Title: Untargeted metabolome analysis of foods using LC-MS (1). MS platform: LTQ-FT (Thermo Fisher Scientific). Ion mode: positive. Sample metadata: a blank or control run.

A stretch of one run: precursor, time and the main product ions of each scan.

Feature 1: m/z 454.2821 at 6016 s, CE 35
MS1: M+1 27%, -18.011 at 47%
{436.164, 1000}
{363.856, 558}
{422.448, 329}
{423.343, 288}
{387.085, 260}
{353.191, 257}
{408.316, 230}
{418.451, 197}
{435.410, 189}
{409.142, 170}

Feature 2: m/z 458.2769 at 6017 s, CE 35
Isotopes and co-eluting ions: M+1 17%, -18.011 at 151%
{440.259, 1000}
{441.432, 132}
{205.169, 124}
{409.169, 115}
{370.260, 96}
{354.874, 92}
{429.410, 92}
{431.160, 83}
{159.183, 82}
{387.841, 82}

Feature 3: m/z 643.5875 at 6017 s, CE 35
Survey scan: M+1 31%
{625.764, 1000}
{624.918, 308}
{372.171, 297}
{626.852, 291}
{612.341, 267}
{442.249, 203}
{499.060, 193}
{479.386, 189}
{627.816, 179}
{342.225, 167}

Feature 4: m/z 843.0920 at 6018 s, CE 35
{824.214, 1000}
{620.640, 676}
{543.285, 442}
{806.875, 425}
{510.343, 406}
{550.417, 367}
{435.477, 340}
{453.371, 312}
{758.624, 286}
{427.151, 286}

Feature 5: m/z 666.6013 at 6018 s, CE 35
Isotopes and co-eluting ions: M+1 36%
{649.406, 1000}
{597.497, 180}
{621.315, 155}
{626.192, 149}
{209.050, 102}
{582.975, 91}
{516.487, 89}
{473.228, 84}
{311.381, 83}
{613.386, 83}

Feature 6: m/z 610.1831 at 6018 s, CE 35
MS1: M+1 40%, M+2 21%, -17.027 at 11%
{355.079, 1000}
{356.151, 490}
{267.050, 129}
{281.145, 76}
{592.572, 68}
{593.532, 64}
{370.974, 53}

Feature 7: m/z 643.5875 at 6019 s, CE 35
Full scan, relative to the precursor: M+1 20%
{625.461, 1000}
{626.456, 945}
{607.142, 877}
{624.284, 737}
{616.451, 475}
{489.478, 436}
{384.423, 377}
{303.263, 364}
{558.433, 345}
{520.299, 326}

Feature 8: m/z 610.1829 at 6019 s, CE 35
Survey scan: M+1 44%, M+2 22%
{355.071, 1000}
{356.176, 468}
{267.152, 112}
{592.575, 89}
{281.152, 73}
{576.940, 43}
{370.976, 41}

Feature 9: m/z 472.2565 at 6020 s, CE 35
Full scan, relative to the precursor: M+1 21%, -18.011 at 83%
{454.301, 1000}
{453.167, 244}
{423.007, 242}
{441.250, 184}
{455.214, 151}
{264.901, 137}
{426.225, 136}
{405.221, 126}
{402.991, 125}
{419.001, 111}

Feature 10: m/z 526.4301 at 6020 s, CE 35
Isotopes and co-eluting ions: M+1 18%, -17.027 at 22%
{509.232, 1000}
{327.343, 60}

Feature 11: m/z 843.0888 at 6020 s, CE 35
{824.650, 1000}
{747.441, 731}
{825.678, 526}
{806.736, 334}
{588.810, 273}
{501.478, 220}
{507.003, 194}
{807.455, 183}
{613.622, 176}
{572.958, 171}

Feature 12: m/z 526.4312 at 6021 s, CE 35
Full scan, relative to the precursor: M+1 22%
{509.274, 1000}
{327.316, 70}

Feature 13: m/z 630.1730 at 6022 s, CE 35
{594.331, 1000}
{612.268, 979}
{611.284, 629}
{598.450, 391}
{497.200, 353}
{613.297, 327}
{584.033, 288}
{354.961, 266}
{541.743, 241}
{551.557, 228}

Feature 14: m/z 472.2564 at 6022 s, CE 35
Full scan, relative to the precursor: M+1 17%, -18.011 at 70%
{454.150, 1000}
{441.233, 551}
{453.280, 438}
{455.134, 415}
{423.259, 245}
{426.293, 239}
{437.343, 230}
{304.873, 146}
{383.062, 141}
{418.952, 136}

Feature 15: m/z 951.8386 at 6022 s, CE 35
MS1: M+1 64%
{935.910, 1000}
{701.478, 457}
{471.186, 320}
{924.049, 301}
{753.431, 257}
{783.568, 214}
{891.181, 198}
{731.387, 120}
{465.290, 113}
{746.743, 74}

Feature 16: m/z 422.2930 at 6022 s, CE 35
{373.047, 1000}
{265.330, 967}
{404.190, 958}
{386.965, 937}
{337.095, 924}
{246.986, 620}
{405.102, 488}
{278.994, 426}
{357.172, 416}
{255.310, 396}

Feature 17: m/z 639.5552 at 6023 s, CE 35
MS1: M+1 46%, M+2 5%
{621.518, 1000}
{389.377, 806}
{611.561, 365}
{406.895, 273}
{369.022, 200}
{371.458, 168}
{387.252, 158}
{359.006, 100}
{622.596, 83}
{373.286, 71}

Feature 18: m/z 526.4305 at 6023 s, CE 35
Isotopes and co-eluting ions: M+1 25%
{509.323, 1000}
{327.244, 59}

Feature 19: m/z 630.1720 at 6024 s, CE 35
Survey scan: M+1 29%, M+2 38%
{612.291, 1000}
{594.554, 470}
{611.569, 208}
{562.176, 137}
{598.546, 132}
{613.399, 131}
{429.019, 120}
{419.909, 106}
{581.312, 101}
{510.733, 101}

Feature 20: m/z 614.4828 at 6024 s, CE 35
{597.468, 1000}
{415.308, 179}
{596.354, 121}
{357.293, 49}
{264.951, 49}
{358.054, 42}
{314.975, 40}

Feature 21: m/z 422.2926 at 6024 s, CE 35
{404.210, 1000}
{355.269, 555}
{265.161, 509}
{357.260, 478}
{337.137, 325}
{373.051, 302}
{387.045, 244}
{377.391, 189}
{339.106, 118}
{241.221, 112}

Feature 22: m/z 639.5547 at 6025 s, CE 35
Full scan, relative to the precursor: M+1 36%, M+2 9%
{621.631, 1000}
{389.281, 830}
{407.071, 547}
{620.972, 437}
{611.325, 392}
{371.271, 257}
{387.200, 202}
{369.232, 169}
{611.991, 153}
{604.644, 120}

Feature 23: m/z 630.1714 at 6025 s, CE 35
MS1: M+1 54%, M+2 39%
{612.495, 1000}
{611.563, 475}
{594.575, 370}
{613.482, 209}
{447.219, 172}
{327.372, 166}
{593.405, 150}
{584.563, 127}
{568.661, 124}
{477.841, 123}

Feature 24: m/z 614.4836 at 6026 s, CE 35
{597.278, 1000}
{415.276, 117}
{359.089, 79}
{583.162, 51}
{358.069, 47}

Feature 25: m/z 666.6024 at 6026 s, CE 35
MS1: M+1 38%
{649.282, 1000}
{650.001, 425}
{626.460, 318}
{597.395, 285}
{604.219, 152}
{498.070, 114}
{609.587, 108}
{399.446, 106}
{583.701, 87}
{618.381, 81}

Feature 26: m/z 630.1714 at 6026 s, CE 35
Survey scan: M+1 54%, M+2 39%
{612.994, 1000}
{595.600, 952}
{474.146, 474}
{613.977, 395}
{555.570, 328}
{270.861, 301}
{435.343, 270}
{577.102, 269}
{437.745, 254}
{587.397, 220}

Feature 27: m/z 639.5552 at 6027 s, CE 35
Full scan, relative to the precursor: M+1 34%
{621.425, 1000}
{389.242, 854}
{611.590, 380}
{406.846, 227}
{369.357, 107}
{371.269, 96}
{622.517, 86}
{373.279, 78}
{576.593, 59}
{603.510, 55}

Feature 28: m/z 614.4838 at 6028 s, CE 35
{597.319, 1000}
{415.397, 227}
{578.331, 113}
{604.870, 83}
{565.334, 76}
{521.097, 53}
{265.069, 45}
{355.795, 44}
{595.988, 42}
{509.356, 41}

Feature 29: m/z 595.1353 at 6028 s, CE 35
{577.511, 1000}
{576.479, 587}
{519.722, 134}
{331.049, 124}
{535.486, 119}
{465.369, 108}
{353.091, 94}
{559.353, 91}
{528.358, 87}
{553.190, 85}

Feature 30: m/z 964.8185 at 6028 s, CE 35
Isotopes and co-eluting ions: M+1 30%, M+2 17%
{947.140, 1000}
{774.478, 768}
{499.585, 575}
{549.062, 562}
{929.290, 555}
{673.368, 539}
{652.455, 531}
{806.902, 451}
{554.442, 341}
{665.656, 304}

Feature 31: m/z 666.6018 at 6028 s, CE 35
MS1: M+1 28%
{649.661, 1000}
{626.434, 424}
{267.278, 401}
{467.473, 296}
{618.429, 263}
{546.936, 240}
{415.057, 238}
{311.067, 218}
{435.328, 206}
{274.715, 179}

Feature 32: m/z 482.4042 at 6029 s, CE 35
{465.304, 1000}
{283.166, 54}
{464.080, 50}

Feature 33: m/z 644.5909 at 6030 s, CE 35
{627.487, 1000}
{626.409, 852}
{577.193, 847}
{523.487, 711}
{371.180, 656}
{297.054, 630}
{428.737, 630}
{591.545, 525}
{425.975, 521}
{530.654, 507}

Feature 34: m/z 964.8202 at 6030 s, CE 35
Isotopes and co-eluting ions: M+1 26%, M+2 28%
{946.302, 1000}
{929.931, 296}
{567.708, 291}
{782.091, 268}
{948.333, 246}
{824.269, 238}
{712.564, 207}
{909.801, 191}
{917.673, 176}
{848.352, 166}

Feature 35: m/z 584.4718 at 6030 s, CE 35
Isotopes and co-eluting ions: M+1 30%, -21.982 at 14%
{553.335, 1000}
{566.840, 700}
{567.513, 655}
{432.849, 464}
{371.271, 311}
{535.436, 278}
{287.087, 248}
{565.623, 190}
{539.308, 116}
{538.343, 102}

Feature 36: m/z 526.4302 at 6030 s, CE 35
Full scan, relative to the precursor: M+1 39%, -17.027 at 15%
{510.338, 1000}
{509.319, 655}
{327.312, 46}

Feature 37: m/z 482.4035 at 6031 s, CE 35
{465.456, 1000}
{464.825, 311}
{283.182, 76}

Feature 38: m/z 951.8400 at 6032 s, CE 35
{936.808, 1000}
{935.459, 470}
{698.506, 162}
{831.241, 136}
{894.107, 97}
{892.692, 89}
{429.152, 87}
{848.729, 76}
{903.898, 67}
{684.464, 67}

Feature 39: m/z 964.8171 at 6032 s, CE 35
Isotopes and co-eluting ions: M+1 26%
{933.748, 1000}
{711.326, 476}
{846.429, 386}
{915.552, 381}
{876.385, 351}
{499.358, 342}
{471.220, 310}
{643.306, 300}
{691.622, 269}
{948.070, 266}

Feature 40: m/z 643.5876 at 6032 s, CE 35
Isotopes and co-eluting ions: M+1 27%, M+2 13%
{626.425, 1000}
{627.407, 538}
{523.140, 479}
{428.928, 273}
{608.951, 267}
{281.082, 236}
{505.082, 216}
{488.880, 178}
{354.680, 166}
{574.578, 159}

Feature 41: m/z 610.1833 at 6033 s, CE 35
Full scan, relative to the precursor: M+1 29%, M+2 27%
{356.096, 1000}
{355.034, 866}
{357.184, 853}
{593.819, 241}
{280.991, 142}
{595.076, 129}
{283.268, 123}
{221.053, 106}
{267.072, 91}
{284.920, 73}

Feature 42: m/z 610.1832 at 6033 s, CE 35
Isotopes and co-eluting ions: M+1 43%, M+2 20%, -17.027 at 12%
{355.103, 1000}
{267.108, 180}
{591.519, 116}
{281.071, 72}
{221.100, 67}
{371.015, 62}
{592.482, 52}
{576.874, 46}
{415.261, 43}

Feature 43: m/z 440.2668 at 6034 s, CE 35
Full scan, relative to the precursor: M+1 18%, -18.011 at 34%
{422.245, 1000}
{423.170, 285}
{421.418, 271}
{386.999, 198}
{409.246, 152}
{365.790, 130}
{405.174, 101}
{339.292, 96}
{299.363, 87}
{404.240, 79}

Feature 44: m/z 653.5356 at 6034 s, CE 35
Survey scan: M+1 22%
{635.486, 1000}
{599.500, 247}
{401.393, 117}
{443.469, 105}
{389.230, 85}
{611.680, 83}
{439.432, 81}
{369.329, 81}
{431.302, 66}
{471.479, 57}

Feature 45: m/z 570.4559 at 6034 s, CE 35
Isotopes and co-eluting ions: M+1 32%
{553.299, 1000}
{371.225, 208}
{552.527, 140}
{315.061, 49}
{465.311, 41}

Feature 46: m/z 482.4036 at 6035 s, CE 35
{465.236, 1000}

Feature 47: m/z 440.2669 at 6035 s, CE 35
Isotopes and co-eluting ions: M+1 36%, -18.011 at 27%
{422.277, 1000}
{423.306, 204}
{346.224, 138}
{386.853, 125}
{405.301, 114}
{229.123, 95}
{277.134, 91}
{371.248, 88}
{351.114, 84}
{353.408, 71}

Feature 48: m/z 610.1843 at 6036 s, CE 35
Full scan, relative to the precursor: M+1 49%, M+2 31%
{355.045, 1000}
{266.991, 212}
{591.662, 120}
{576.970, 72}
{281.158, 54}
{489.184, 53}
{371.030, 53}

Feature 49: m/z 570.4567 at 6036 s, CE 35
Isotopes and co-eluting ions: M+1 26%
{553.205, 1000}
{371.322, 126}
{521.325, 51}
{315.058, 47}
{221.167, 43}

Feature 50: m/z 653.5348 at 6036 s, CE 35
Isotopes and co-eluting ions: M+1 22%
{635.572, 1000}
{443.293, 120}
{599.528, 70}
{611.354, 68}
{371.444, 64}
{382.926, 61}
{389.277, 52}
{429.727, 52}
{315.214, 45}
{636.461, 44}

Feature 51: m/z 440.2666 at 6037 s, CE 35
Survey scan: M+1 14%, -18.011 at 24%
{422.130, 1000}
{353.318, 352}
{387.119, 209}
{423.206, 164}
{355.090, 142}
{241.090, 121}
{192.994, 94}
{404.278, 80}
{300.815, 75}
{171.017, 68}

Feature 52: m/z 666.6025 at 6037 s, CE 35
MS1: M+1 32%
{648.691, 1000}
{644.179, 407}
{629.855, 388}
{457.238, 386}
{621.367, 275}
{496.099, 228}
{211.030, 221}
{612.693, 210}
{634.966, 191}
{578.135, 190}

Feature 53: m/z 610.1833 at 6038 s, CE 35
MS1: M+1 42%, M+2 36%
{355.147, 1000}
{591.391, 109}
{267.072, 93}
{281.039, 72}
{371.080, 40}

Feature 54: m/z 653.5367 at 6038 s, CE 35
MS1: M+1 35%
{635.648, 1000}
{599.582, 138}
{439.387, 136}
{403.362, 134}
{383.318, 106}
{425.497, 86}
{612.488, 81}
{401.323, 76}
{635.001, 73}
{431.424, 72}

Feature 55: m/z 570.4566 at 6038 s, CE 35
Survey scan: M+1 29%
{553.227, 1000}
{371.216, 134}

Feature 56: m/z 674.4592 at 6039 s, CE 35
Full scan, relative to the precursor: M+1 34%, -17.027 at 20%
{600.982, 1000}
{545.239, 834}
{656.445, 345}
{657.047, 216}
{544.629, 206}
{639.396, 167}
{583.426, 130}
{489.141, 112}
{655.341, 102}
{527.284, 72}

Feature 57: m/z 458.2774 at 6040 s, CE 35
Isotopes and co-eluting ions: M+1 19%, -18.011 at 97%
{440.312, 1000}
{439.342, 378}
{426.879, 341}
{441.151, 185}
{409.097, 164}
{421.799, 154}
{431.392, 104}
{369.194, 84}
{404.014, 82}
{384.723, 78}

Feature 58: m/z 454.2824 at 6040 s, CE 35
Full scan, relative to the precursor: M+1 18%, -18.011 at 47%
{436.054, 1000}
{422.393, 919}
{400.731, 348}
{423.301, 328}
{197.124, 248}
{419.067, 245}
{387.115, 229}
{363.964, 216}
{398.236, 216}
{291.343, 201}

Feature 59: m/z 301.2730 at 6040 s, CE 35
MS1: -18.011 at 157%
{283.200, 1000}
{265.257, 196}
{254.944, 178}
{241.090, 98}
{257.152, 80}
{160.898, 69}
{132.921, 57}
{148.809, 57}
{284.178, 57}
{271.164, 53}

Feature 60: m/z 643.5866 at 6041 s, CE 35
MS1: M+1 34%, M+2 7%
{625.706, 1000}
{626.405, 909}
{487.434, 389}
{607.269, 369}
{418.880, 320}
{580.365, 281}
{534.448, 278}
{313.797, 211}
{611.963, 197}
{457.172, 178}

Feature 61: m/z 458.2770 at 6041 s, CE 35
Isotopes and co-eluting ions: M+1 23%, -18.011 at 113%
{440.350, 1000}
{439.739, 543}
{441.207, 271}
{412.449, 221}
{391.165, 141}
{387.189, 133}
{451.550, 125}
{208.996, 109}
{371.175, 91}
{405.122, 90}

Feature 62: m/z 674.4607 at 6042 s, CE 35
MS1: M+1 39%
{656.786, 1000}
{601.044, 902}
{545.321, 451}
{544.580, 385}
{639.151, 177}
{655.707, 173}
{607.652, 114}
{583.620, 95}
{657.545, 94}
{627.941, 86}

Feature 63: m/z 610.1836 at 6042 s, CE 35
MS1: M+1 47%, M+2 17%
{355.069, 1000}
{356.127, 352}
{267.135, 83}
{281.052, 83}
{371.021, 68}
{592.579, 46}

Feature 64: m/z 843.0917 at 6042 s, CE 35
{825.133, 1000}
{788.543, 906}
{825.781, 794}
{807.397, 553}
{561.187, 473}
{795.181, 321}
{514.013, 304}
{566.370, 296}
{505.496, 257}
{722.368, 151}

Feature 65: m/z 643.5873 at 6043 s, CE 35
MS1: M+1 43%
{625.341, 1000}
{626.260, 385}
{591.526, 224}
{588.390, 191}
{392.013, 154}
{331.123, 146}
{573.192, 142}
{448.414, 140}
{513.953, 127}
{315.338, 115}

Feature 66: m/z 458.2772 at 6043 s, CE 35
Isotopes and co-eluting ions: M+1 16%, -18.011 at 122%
{439.737, 1000}
{441.393, 477}
{408.026, 276}
{427.143, 257}
{366.373, 183}
{348.365, 146}
{151.149, 132}
{371.175, 115}
{407.055, 115}
{430.391, 114}

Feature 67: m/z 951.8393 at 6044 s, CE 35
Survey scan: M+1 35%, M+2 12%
{935.928, 1000}
{701.430, 161}
{697.599, 123}
{431.187, 121}
{687.501, 112}
{764.887, 89}
{529.114, 66}
{703.362, 66}
{433.197, 62}
{902.867, 61}

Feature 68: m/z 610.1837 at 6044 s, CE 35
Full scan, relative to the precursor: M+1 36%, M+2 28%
{355.117, 1000}
{356.037, 309}
{267.130, 138}
{592.490, 88}
{281.192, 78}
{371.097, 47}
{593.362, 46}

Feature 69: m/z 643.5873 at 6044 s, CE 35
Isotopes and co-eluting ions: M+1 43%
{609.141, 1000}
{626.588, 953}
{420.344, 485}
{410.919, 383}
{581.096, 382}
{595.060, 378}
{577.098, 342}
{291.258, 337}
{627.415, 260}
{601.362, 248}

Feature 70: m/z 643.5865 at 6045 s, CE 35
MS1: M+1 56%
{626.445, 1000}
{625.605, 744}
{594.262, 709}
{558.505, 369}
{457.146, 352}
{287.278, 301}
{607.205, 300}
{624.384, 295}
{392.336, 286}
{602.140, 223}

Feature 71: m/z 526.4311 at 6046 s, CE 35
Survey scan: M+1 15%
{509.372, 1000}
{327.236, 113}
{508.110, 44}

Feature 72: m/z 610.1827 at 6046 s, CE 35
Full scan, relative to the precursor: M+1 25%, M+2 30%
{355.060, 1000}
{356.064, 532}
{267.058, 155}
{281.197, 102}
{578.069, 65}
{221.091, 57}
{371.007, 55}
{576.909, 53}
{547.816, 42}
{284.894, 40}

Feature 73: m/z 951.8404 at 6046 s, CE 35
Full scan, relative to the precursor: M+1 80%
{935.818, 1000}
{935.194, 202}
{431.250, 154}
{697.763, 135}
{701.608, 123}
{910.409, 119}
{395.330, 115}
{449.345, 87}
{933.146, 75}
{432.815, 68}

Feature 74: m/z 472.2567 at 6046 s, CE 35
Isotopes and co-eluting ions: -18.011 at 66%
{454.218, 1000}
{455.215, 331}
{176.853, 195}
{426.154, 147}
{422.222, 133}
{436.990, 108}
{431.248, 107}
{445.222, 92}
{427.237, 84}
{152.906, 81}

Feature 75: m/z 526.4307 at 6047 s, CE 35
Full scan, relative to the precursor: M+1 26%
{509.314, 1000}
{327.284, 97}

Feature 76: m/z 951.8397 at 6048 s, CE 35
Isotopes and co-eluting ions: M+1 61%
{936.079, 1000}
{935.452, 331}
{431.127, 141}
{701.506, 131}
{629.096, 64}
{933.990, 58}
{655.063, 52}
{592.844, 40}

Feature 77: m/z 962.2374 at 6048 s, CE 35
{385.167, 1000}
{845.568, 879}
{647.784, 672}
{564.322, 659}
{553.285, 498}
{521.549, 463}
{918.081, 360}
{898.751, 250}

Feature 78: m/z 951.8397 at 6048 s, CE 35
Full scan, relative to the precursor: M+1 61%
{935.545, 1000}
{936.983, 781}
{701.671, 192}
{741.434, 93}
{698.090, 88}
{705.198, 84}
{882.611, 71}
{696.556, 64}
{431.230, 63}
{899.026, 56}

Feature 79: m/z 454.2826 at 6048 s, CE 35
{436.261, 1000}
{422.220, 601}
{423.259, 316}
{419.059, 274}
{437.344, 245}
{351.393, 191}
{206.950, 164}
{170.922, 125}
{362.049, 122}
{238.969, 120}

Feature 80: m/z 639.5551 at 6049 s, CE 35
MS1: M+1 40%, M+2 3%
{621.593, 1000}
{611.659, 417}
{389.396, 378}
{371.317, 244}
{369.407, 217}
{386.971, 115}
{407.257, 94}
{373.377, 94}
{603.254, 84}
{593.327, 62}

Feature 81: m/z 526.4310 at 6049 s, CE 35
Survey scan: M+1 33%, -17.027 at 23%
{509.385, 1000}
{327.245, 155}
{508.654, 102}
{477.300, 56}

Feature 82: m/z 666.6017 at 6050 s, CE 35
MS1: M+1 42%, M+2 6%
{649.596, 1000}
{621.469, 143}
{607.585, 139}
{623.533, 138}
{323.347, 116}
{469.796, 95}
{626.527, 78}
{564.997, 76}
{415.282, 71}
{445.928, 69}

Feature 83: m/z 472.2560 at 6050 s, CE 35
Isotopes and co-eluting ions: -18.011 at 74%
{454.234, 1000}
{453.524, 351}
{441.051, 285}
{455.232, 219}
{404.886, 184}
{389.117, 146}
{423.141, 145}
{401.108, 134}
{436.750, 97}
{191.069, 94}

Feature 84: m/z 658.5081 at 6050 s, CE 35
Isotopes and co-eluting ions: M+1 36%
{641.483, 1000}
{640.605, 227}
{459.287, 180}
{486.465, 165}
{604.577, 75}
{271.038, 61}
{408.019, 57}
{473.400, 57}
{586.562, 51}
{419.139, 51}

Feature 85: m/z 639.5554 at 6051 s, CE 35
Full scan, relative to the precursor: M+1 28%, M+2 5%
{621.524, 1000}
{389.336, 479}
{611.510, 290}
{371.243, 186}
{369.327, 153}
{406.997, 109}
{387.199, 74}
{373.348, 71}
{411.947, 46}
{418.769, 42}

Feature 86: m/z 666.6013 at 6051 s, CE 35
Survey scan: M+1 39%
{649.494, 1000}
{631.234, 238}
{429.384, 137}
{364.964, 125}
{618.483, 122}
{575.419, 105}
{626.227, 100}
{528.736, 99}
{541.446, 93}
{597.345, 83}

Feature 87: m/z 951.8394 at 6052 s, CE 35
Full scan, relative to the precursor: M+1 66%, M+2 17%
{936.928, 1000}
{934.783, 489}
{935.897, 433}
{490.542, 247}
{906.299, 189}
{761.524, 134}
{893.988, 131}
{701.447, 113}
{431.315, 96}
{838.587, 96}

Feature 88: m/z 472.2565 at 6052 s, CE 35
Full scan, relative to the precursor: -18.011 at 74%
{454.387, 1000}
{453.529, 551}
{405.182, 273}
{436.901, 227}
{423.506, 223}
{441.288, 211}
{253.048, 157}
{425.469, 155}
{348.996, 138}
{170.953, 133}

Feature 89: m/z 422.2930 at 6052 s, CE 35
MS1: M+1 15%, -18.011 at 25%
{404.337, 1000}
{337.300, 610}
{265.160, 588}
{377.422, 541}
{373.303, 534}
{386.789, 532}
{239.271, 510}
{391.144, 448}
{355.313, 392}
{376.779, 304}

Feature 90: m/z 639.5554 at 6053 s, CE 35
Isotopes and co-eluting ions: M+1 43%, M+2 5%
{621.543, 1000}
{611.478, 518}
{389.361, 450}
{406.950, 254}
{371.349, 219}
{369.347, 139}
{481.432, 75}
{572.188, 74}
{388.736, 71}
{427.101, 52}

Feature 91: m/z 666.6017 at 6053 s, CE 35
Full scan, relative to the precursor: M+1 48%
{649.626, 1000}
{515.262, 145}
{649.022, 133}
{639.796, 129}
{397.173, 127}
{631.639, 126}
{650.645, 107}
{572.366, 105}
{399.283, 94}
{389.288, 88}

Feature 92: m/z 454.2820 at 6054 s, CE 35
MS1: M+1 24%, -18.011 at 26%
{436.200, 1000}
{422.269, 678}
{423.331, 277}
{400.961, 131}
{386.985, 123}
{405.333, 110}
{141.013, 94}
{437.386, 94}
{230.987, 93}
{408.012, 88}

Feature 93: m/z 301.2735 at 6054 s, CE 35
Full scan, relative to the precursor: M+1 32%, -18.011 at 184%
{283.114, 1000}
{284.082, 96}
{186.940, 86}
{245.877, 79}
{269.259, 61}
{265.101, 49}
{231.085, 44}
{209.160, 44}

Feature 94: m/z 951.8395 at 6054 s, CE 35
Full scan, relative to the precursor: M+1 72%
{936.574, 1000}
{935.621, 943}
{937.204, 576}
{430.977, 361}
{831.408, 344}
{808.585, 191}
{572.462, 180}
{933.567, 148}
{764.619, 139}
{917.603, 137}

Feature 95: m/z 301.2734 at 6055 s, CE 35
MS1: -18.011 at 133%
{283.165, 1000}
{284.115, 66}
{269.755, 62}
{292.367, 62}
{265.161, 61}
{212.851, 53}
{263.250, 45}
{271.284, 43}

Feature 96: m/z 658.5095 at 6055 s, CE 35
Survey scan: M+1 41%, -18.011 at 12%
{641.424, 1000}
{640.510, 341}
{315.183, 182}
{622.166, 99}
{271.013, 97}
{479.727, 76}
{602.972, 70}
{459.241, 63}
{591.487, 56}
{627.327, 50}

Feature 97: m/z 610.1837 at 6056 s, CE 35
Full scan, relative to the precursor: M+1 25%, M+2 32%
{356.111, 1000}
{355.090, 839}
{357.111, 704}
{593.305, 116}
{266.895, 103}
{595.062, 97}
{269.052, 83}
{578.713, 82}
{267.975, 76}
{372.448, 70}

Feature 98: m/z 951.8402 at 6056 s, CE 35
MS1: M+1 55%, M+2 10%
{937.977, 1000}
{936.407, 561}
{711.162, 179}
{916.803, 162}
{894.746, 143}
{521.252, 112}
{873.065, 97}
{859.202, 88}
{435.076, 74}
{848.643, 69}

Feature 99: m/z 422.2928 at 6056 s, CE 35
{404.223, 1000}
{355.274, 763}
{337.323, 715}
{239.156, 591}
{373.206, 504}
{376.772, 501}
{155.101, 304}
{405.136, 245}
{353.296, 239}
{281.172, 213}

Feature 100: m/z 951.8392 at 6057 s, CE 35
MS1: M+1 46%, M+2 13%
{937.853, 1000}
{936.107, 327}
{430.850, 245}
{433.034, 224}
{699.636, 214}
{936.946, 147}
{769.684, 111}
{880.545, 108}
{713.156, 100}
{893.958, 95}
